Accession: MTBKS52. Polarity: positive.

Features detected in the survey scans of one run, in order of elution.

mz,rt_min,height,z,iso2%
578.667,18.01,2.8e1,-,-
125.468,18.01,1.9e1,-,-
206.430,18.01,1.7e1,-,-
112.957,18.02,6.6e1,-,-
165.446,18.02,4.6e1,-,-
194.918,18.02,1.6e1,-,-
845.544,18.02,1.1e1,-,-
279.345,18.02,8.1e0,-,-
453.772,18.03,2.3e1,-,-
109.018,18.03,1.9e1,-,-
127.450,18.03,1.8e1,-,-
470.741,18.03,1.1e1,-,-
139.963,18.04,6.1e1,-,-
408.783,18.04,2.9e1,-,-
225.890,18.04,1.5e1,-,-
140.996,18.04,9.1e0,-,-
287.884,18.05,4.6e1,-,-
236.941,18.05,2.8e1,-,-
144.933,18.05,2.3e1,-,-
134.474,18.05,1.4e1,-,-
244.870,18.05,1.4e1,-,-
340.829,18.05,1.4e1,-,-
206.925,18.05,8.6e0,-,-
263.868,18.05,3.1e1,-,-
238.931,18.05,1.3e1,-,-
159.966,18.06,6.7e1,-,-
507.721,18.06,1.8e1,-,-
191.925,18.06,1.5e1,-,-
140.955,18.07,2.6e1,-,-
124.957,18.07,1.0e1,-,-
109.024,18.07,9.1e0,-,-
117.956,18.08,2.2e1,-,-
131.925,18.08,1.3e1,-,-
138.981,18.08,1.3e1,-,-
125.968,18.08,1.2e1,-,-
276.886,18.09,1.8e1,-,-
115.967,18.10,4.4e1,-,-
259.883,18.10,2.8e1,-,-
131.973,18.10,2.0e1,-,-
336.862,18.10,1.9e1,-,-
306.876,18.10,1.9e1,-,-
165.946,18.10,1.1e1,-,-
232.954,18.10,9.5e0,-,-
101.962,18.10,9.1e0,-,-
244.865,18.10,1.8e1,-,-
413.750,18.10,1.4e1,-,-
108.963,18.10,1.0e1,-,-
293.842,18.12,5.7e1,-,-
338.838,18.12,5.5e1,-,-
303.881,18.13,2.5e1,-,-
241.387,18.13,1.5e1,-,-
125.964,18.13,1.0e1,-,-
459.719,18.13,9.9e0,-,-
145.930,18.14,4.3e1,-,-
408.787,18.16,2.9e1,-,-
136.459,18.16,1.2e1,-,-
139.963,18.16,5.2e1,-,-
143.956,18.16,4.0e1,-,-
363.786,18.16,2.5e1,-,-
244.858,18.16,1.7e1,-,-
420.789,18.17,1.1e1,-,-
247.856,18.17,9.1e0,-,-
382.779,18.18,1.0e1,-,-
117.934,18.20,2.5e1,-,-
114.966,18.21,4.5e1,-,-
115.964,18.21,2.9e1,-,-
260.875,18.21,1.6e1,-,-
118.939,18.21,8.1e0,-,-
275.880,18.22,2.2e1,-,-
156.971,18.22,1.7e1,-,-
158.001,18.23,8.1e0,-,-
235.868,18.24,1.1e1,-,-
230.894,18.24,1.0e1,-,-
287.888,18.25,2.9e1,-,-
112.956,18.25,2.8e1,-,-
303.875,18.25,2.1e1,-,-
234.948,18.26,3.3e1,-,-
117.939,18.26,2.7e1,-,-
149.948,18.26,1.6e1,-,-
159.964,18.27,4.2e1,-,-
111.021,18.27,2.0e1,-,-
186.954,18.27,5.7e1,-,-
126.967,18.27,1.4e1,-,-
112.010,18.28,1.2e1,-,-
131.929,18.28,8.5e0,-,-
304.894,18.29,1.3e1,-,-
263.863,18.30,2.7e1,-,-
156.965,18.30,2.1e1,-,-
140.956,18.32,1.9e1,-,-
145.933,18.33,4.2e1,-,-
118.944,18.35,2.3e1,-,-
112.957,18.35,2.1e1,-,-
287.884,18.35,1.6e1,-,-
210.921,18.36,1.4e1,-,-
115.957,18.36,1.3e1,-,-
110.020,18.36,1.0e1,-,-
186.958,18.38,4.9e1,-,-
234.943,18.38,2.4e1,-,-
140.961,18.38,1.4e1,-,-
408.785,18.40,1.9e1,-,-
